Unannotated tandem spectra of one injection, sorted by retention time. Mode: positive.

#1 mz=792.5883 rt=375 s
184.073	20
649.517	4
650.523	6
651.525	43
792.580	100

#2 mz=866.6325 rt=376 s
184.072	15
808.585	100
866.630	57

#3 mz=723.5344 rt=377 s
266.284	5
279.268	4
359.258	82
360.262	100
361.275	6
362.277	7
364.260	61
365.264	52
482.269	6
483.271	9
581.491	4
582.498	67
705.505	10

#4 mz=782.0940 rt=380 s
184.073	100
641.574	98

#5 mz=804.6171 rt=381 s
184.073	15
746.572	100

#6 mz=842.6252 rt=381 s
184.073	16
657.573	1
784.586	26
842.626	100

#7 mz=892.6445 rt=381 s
184.073	18
834.601	100
892.646	97

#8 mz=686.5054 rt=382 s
149.023	9
167.034	2
185.083	2
205.082	1
205.092	1
261.146	1
279.161	5
297.237	1
299.258	4
311.258	2
323.262	2
337.275	24
350.244	9
376.260	2
388.257	2
391.280	13
413.287	6
427.305	3
441.318	6
460.287	1
523.469	25
537.493	3
545.496	9
651.534	1
668.512	1
669.507	1
669.550	1
686.513	100

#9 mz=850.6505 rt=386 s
184.073	33
551.497	8
577.521	21
625.527	12
626.522	76
651.534	82
665.550	31
709.573	30
734.572	21
735.574	61
749.522	6
767.579	14
792.588	100

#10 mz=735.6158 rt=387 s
86.098	5
125.000	11
184.073	100
184.858	8
184.963	6
185.075	43
479.332	4
497.345	7
733.227	23

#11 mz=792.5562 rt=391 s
184.073	35
605.549	6
606.553	8
607.557	38
651.534	100
734.570	19

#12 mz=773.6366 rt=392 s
184.073	100
185.076	13
385.273	51
390.276	25
633.524	14
760.583	20
761.591	15
762.596	11
768.581	9
769.587	14

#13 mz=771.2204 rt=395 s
184.073	100
185.076	14
599.501	5
630.561	8
723.490	9
760.584	67
761.592	5

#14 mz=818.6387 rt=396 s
184.073	18
677.551	4
760.584	100

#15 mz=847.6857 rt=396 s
184.073	12
760.585	100

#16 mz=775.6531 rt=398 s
184.073	57
385.274	83
386.278	100
390.278	51
391.281	44
508.284	5
509.287	7
634.527	53
757.535	7

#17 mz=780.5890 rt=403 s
184.073	13
639.535	55
780.579	100

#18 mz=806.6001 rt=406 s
184.073	17
578.524	5
621.585	2
651.533	3
665.547	21
719.542	5
748.584	39
786.600	6
806.602	100

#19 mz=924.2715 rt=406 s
221.084	1
223.064	2
266.998	3
281.051	7
297.081	2
341.018	9
355.070	27
371.101	26
415.037	1
429.088	23
445.119	15
503.108	4
519.140	3
651.140	1
837.616	5
889.235	12
924.271	100

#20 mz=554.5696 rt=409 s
264.268	37
280.321	34
298.333	5
518.553	11
536.561	100
554.572	23

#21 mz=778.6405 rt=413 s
184.072	17
364.262	4
365.264	4
413.306	5
414.310	9
415.312	8
637.558	77
720.590	100

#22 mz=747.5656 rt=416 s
125.000	8
184.072	100
185.075	45
604.537	4
606.543	18
745.222	14

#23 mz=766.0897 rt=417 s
184.073	8
361.274	6
362.278	10
363.278	6
378.275	14
379.278	18
380.285	7
387.291	27
388.293	46
389.298	27
405.295	7
406.298	4
580.540	5
581.542	15
603.533	5
624.537	8
625.543	100
723.494	15
766.081	6

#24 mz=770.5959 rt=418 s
184.074	7
342.309	6
627.535	10
628.538	14
629.543	100

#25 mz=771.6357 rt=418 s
184.073	16
628.536	15
629.542	16
630.550	100

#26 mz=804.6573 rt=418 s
184.073	13
746.605	100
804.654	16

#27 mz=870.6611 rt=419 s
184.073	15
685.602	8
812.615	100
870.659	84

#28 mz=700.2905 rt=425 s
184.072	41
185.081	5
311.258	7
313.280	43
337.267	37
337.282	22
364.277	23
427.288	33
495.407	36
537.467	33
596.481	59
596.507	10
682.547	100

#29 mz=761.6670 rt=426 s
184.073	100
185.077	9

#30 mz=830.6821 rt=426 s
184.073	15
534.520	8
772.621	100

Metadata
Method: QTOF positive mode
Run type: pooled QC
Study: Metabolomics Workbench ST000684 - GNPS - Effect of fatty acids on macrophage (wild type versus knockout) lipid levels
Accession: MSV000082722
